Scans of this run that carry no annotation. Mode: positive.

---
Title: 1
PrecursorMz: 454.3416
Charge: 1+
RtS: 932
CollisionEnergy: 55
peak_mz: [60.9632, 65.0955, 70.9565, 76.0251, 88.9693, 135.9608, 146.9741, 333.9453, 366.9850, 375.2492]
abundance: [77, 68, 68, 70, 71, 84, 100, 70, 90, 71]

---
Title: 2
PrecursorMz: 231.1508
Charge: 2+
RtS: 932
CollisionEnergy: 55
peak_mz: [57.0707, 72.9379, 89.9642, 122.0714, 128.9636, 131.9743, 172.0056, 173.0821, 174.1277, 207.1227]
abundance: [100, 76, 99, 62, 64, 50, 58, 57, 57, 65]

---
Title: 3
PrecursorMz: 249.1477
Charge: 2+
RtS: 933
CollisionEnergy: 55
peak_mz: [65.6877, 67.0551, 71.2225, 81.0706, 95.0861, 109.1018, 110.0718, 161.0962, 189.6519, 208.4466]
abundance: [38, 76, 42, 100, 60, 48, 39, 43, 41, 46]

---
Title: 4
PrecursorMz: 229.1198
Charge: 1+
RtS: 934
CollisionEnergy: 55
peak_mz: [55.0550, 57.0707, 65.9508, 67.0551, 108.0563, 110.0715, 147.0664, 158.8862, 161.0822, 187.0977]
abundance: [73, 100, 57, 88, 54, 60, 92, 59, 61, 74]

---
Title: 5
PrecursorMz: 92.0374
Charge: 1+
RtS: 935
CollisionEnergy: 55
peak_mz: [52.0190, 59.9310, 60.9060, 65.0394, 69.8957, 89.0026]
abundance: [100, 16, 10, 24, 12, 61]

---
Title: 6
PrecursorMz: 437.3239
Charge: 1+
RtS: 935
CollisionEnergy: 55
peak_mz: [61.0603, 65.8894, 67.8981, 102.8555, 147.1391, 154.0268, 183.0461, 386.3296, 389.1384]
abundance: [100, 92, 78, 77, 83, 76, 83, 80, 82]

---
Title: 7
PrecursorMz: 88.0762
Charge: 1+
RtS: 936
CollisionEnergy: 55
peak_mz: [56.0503, 66.0556, 66.0859, 70.0659, 88.0763]
abundance: [1, 1, 1, 3, 100]

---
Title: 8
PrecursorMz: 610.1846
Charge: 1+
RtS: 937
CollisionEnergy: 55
peak_mz: [73.0476, 91.0580, 114.0739, 149.0452, 167.0557, 266.9994, 268.9790, 283.0309, 285.0097, 299.0623]
abundance: [21, 100, 17, 12, 24, 10, 21, 16, 33, 15]

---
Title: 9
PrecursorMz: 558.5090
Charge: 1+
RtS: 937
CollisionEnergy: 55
peak_mz: [74.0439, 83.1057, 95.0858, 178.0775, 189.9654, 209.2605, 371.7417, 542.6740]
abundance: [62, 56, 69, 81, 56, 100, 64, 58]

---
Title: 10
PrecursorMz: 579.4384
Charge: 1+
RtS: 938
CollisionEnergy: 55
peak_mz: [65.9905, 76.0130, 102.0555, 158.8345, 179.0859, 387.0928]
abundance: [68, 52, 58, 56, 100, 71]

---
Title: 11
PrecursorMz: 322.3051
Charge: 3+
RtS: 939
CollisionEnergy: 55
peak_mz: [68.2954, 68.3422, 71.1239, 209.5167, 308.2677, 336.3013, 364.3312, 392.3634, 397.7730, 634.4294]
abundance: [52, 54, 60, 61, 60, 100, 65, 78, 51, 58]

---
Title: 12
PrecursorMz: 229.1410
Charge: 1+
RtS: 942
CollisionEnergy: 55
peak_mz: [76.0521, 93.8899, 95.0859, 110.0714, 122.0714, 126.0882, 146.0714, 154.9625, 188.0930, 208.9885]
abundance: [61, 59, 100, 72, 64, 50, 85, 55, 71, 98]

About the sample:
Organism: Bacteroides thetaiotaomicron
MS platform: Thermo Q-Exactive HF
Sample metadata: method: Fmoc-derivatization-LC-HRMS; treatment: 13C-labelled inulin tracer; time: 24 h; strain: ATCC 29148; material: microbial cells; sample source: Bacteroides thetaiotaomicron cells
Title: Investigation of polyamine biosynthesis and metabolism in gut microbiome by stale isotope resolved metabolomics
